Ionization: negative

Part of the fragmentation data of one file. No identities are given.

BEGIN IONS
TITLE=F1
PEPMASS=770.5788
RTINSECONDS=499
770.5791 100
END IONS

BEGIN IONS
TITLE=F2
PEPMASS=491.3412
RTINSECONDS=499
491.3413 100
END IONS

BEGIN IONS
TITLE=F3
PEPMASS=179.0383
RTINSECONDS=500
79.9572 64
179.0383 100
END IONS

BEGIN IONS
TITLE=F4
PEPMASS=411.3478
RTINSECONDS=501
72.9929 24
411.3483 100
END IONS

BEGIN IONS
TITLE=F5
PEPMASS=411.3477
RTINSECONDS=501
411.3478 100
END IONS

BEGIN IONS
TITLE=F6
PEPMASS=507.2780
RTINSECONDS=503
96.9602 46
225.1497 11
255.2331 14
507.2784 100
END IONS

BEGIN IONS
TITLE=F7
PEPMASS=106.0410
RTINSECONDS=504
106.0411 100
END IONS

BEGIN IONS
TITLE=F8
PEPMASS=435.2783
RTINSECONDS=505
79.9572 9
179.0387 100
435.2786 6
END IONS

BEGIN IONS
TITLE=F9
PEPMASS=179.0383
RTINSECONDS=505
79.9572 65
179.0382 100
END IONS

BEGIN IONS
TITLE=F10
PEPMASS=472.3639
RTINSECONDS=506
99.9257 10
100.9335 6
115.9206 44
116.9209 5
116.9284 26
117.9285 3
144.9233 8
179.0382 4
399.3478 100
400.3510 27
401.3538 4
435.2783 12
END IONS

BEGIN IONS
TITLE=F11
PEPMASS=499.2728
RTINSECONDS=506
115.9207 100
455.2840 5
END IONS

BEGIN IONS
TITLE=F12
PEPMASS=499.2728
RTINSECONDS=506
79.9572 7
115.9207 100
219.0697 41
499.2667 10
END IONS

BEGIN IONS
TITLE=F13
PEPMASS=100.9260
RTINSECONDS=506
97.9313 40
100.9260 100
END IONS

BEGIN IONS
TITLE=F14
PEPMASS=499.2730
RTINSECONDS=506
115.9208 100
455.2841 4
499.2661 11
END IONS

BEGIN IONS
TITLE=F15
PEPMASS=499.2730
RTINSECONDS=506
115.9206 100
219.0695 32
END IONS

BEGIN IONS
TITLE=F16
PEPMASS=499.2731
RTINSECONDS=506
79.9573 10
99.9259 5
115.9208 100
116.9287 4
139.1130 4
219.0698 11
END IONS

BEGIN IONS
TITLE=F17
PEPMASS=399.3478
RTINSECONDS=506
72.9930 33
399.3483 100
END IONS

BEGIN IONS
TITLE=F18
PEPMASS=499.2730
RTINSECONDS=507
115.9208 100
219.0698 11
455.2842 4
499.2708 9
END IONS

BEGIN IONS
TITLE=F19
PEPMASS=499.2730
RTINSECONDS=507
115.9208 100
219.0699 18
499.2740 14
END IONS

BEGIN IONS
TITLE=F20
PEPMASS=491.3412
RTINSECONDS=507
491.3411 100
END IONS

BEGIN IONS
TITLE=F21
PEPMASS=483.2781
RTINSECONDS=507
483.2782 100
END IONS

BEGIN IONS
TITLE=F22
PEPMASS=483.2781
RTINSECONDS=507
99.9260 56
115.9209 38
465.2682 100
END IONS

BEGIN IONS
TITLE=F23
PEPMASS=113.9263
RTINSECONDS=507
97.9314 17
113.9263 100
END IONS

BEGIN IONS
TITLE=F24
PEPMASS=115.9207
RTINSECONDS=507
99.9258 18
115.9208 100
END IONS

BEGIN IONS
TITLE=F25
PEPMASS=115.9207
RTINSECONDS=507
99.9259 19
115.9208 100
END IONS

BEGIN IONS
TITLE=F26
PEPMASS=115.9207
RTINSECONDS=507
99.9258 19
115.9209 100
END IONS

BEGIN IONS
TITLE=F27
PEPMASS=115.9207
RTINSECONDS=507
99.9260 18
115.9210 100
END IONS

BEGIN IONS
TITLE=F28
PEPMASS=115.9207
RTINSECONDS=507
99.9258 19
115.9208 100
END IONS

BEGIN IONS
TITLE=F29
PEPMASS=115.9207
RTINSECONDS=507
99.9259 19
115.9208 100
END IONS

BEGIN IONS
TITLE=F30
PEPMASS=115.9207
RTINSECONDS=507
99.9258 19
115.9207 100
END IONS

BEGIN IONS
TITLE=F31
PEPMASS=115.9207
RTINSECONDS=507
99.9258 19
115.9207 100
END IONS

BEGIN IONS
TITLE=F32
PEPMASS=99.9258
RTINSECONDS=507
99.9259 100
END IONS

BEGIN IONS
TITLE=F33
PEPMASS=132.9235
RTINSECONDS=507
115.9209 100
132.9235 9
END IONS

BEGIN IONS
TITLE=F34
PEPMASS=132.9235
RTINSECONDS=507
115.9208 100
132.9236 9
END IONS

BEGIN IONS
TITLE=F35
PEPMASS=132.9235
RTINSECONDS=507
115.9209 100
132.9236 9
END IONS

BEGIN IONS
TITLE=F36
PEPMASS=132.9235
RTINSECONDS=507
115.9209 100
132.9237 9
END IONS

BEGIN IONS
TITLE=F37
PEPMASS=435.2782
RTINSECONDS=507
79.9573 8
179.0385 100
435.2763 6
END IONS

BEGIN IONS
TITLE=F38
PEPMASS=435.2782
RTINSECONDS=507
79.9572 12
179.0386 100
435.2785 6
END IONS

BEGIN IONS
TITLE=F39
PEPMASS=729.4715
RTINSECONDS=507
729.4711 100
END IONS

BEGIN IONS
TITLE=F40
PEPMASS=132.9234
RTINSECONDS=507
115.9208 100
132.9235 9
END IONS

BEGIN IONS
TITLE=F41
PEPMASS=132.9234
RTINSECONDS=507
115.9208 100
132.9234 9
END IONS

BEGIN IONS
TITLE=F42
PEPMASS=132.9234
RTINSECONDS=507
115.9208 100
132.9235 9
END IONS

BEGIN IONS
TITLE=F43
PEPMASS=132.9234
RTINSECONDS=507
115.9208 100
132.9235 9
END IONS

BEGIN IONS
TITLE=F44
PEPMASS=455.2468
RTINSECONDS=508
99.9258 6
115.9207 100
437.2737 8
455.2499 10
END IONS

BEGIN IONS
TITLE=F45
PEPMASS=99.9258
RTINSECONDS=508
99.9260 100
END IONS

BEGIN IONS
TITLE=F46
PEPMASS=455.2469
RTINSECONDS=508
115.9208 100
END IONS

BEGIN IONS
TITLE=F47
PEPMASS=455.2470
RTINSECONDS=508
99.9258 5
115.9208 100
437.2739 6
455.2507 12
END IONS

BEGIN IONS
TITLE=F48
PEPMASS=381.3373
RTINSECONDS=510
381.3373 100
END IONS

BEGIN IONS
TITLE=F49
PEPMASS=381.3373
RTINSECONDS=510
335.3322 21
381.3378 100
END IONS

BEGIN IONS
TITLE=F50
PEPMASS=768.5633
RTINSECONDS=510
768.5633 100
END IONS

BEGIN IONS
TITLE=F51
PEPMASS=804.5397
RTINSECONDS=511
768.5636 28
804.5414 100
END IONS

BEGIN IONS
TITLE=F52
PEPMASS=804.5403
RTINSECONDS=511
804.5403 100
END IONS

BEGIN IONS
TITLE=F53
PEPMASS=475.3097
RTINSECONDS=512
79.9573 98
139.1129 35
219.0697 100
END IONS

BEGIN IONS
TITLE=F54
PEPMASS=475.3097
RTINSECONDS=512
79.9572 47
96.9601 100
139.1130 18
219.0698 57
END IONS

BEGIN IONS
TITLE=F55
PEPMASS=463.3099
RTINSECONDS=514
79.9573 72
96.9602 14
179.0384 100
END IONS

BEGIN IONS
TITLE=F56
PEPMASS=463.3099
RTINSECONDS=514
79.9573 94
179.0383 100
END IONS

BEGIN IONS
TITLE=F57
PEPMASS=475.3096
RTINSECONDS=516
79.9572 18
219.0698 100
475.3044 8
END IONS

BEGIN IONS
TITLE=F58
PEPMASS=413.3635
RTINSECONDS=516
72.9929 27
413.3641 100
END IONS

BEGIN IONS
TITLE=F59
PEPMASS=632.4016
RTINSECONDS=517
59.0136 9
71.0137 12
632.4019 100
END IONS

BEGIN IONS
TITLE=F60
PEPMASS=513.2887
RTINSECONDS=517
115.9207 100
469.2990 5
513.2891 15
END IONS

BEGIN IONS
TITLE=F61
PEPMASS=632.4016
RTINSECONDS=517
413.3636 100
414.3669 28
415.3699 4
632.4016 4
END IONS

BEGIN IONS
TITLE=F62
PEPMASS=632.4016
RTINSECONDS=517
59.0135 3
71.0136 3
89.0244 4
101.0245 3
632.4019 100
END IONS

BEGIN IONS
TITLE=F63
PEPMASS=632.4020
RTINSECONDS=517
59.0136 4
71.0137 4
89.0244 4
632.4022 100
END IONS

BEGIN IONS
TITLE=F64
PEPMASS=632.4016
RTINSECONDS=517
59.0135 5
71.0136 5
89.0242 5
101.0244 4
632.4019 100
END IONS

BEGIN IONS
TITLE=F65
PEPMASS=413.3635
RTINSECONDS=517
72.9929 13
413.3648 100
END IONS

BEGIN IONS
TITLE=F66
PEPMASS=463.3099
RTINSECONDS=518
79.9571 8
179.0382 100
463.3094 8
END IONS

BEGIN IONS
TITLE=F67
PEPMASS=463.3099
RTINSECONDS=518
79.9573 9
179.0385 100
463.3099 9
END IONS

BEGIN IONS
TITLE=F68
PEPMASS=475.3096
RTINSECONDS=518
79.9573 16
219.0696 100
475.3077 17
END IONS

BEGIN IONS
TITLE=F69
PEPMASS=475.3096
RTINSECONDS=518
79.9572 19
219.0697 100
END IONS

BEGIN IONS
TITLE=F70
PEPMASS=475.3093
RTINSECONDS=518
79.9573 18
139.1127 6
219.0697 100
475.3069 15
END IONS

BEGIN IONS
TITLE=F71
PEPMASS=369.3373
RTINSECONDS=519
323.3319 26
369.3375 100
END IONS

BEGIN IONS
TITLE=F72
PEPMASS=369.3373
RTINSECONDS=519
323.3321 30
369.3376 100
END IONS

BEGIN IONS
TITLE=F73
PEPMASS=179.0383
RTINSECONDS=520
79.9572 59
179.0382 100
END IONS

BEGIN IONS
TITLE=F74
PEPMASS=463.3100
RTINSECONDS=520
79.9572 10
179.0386 100
463.3083 13
END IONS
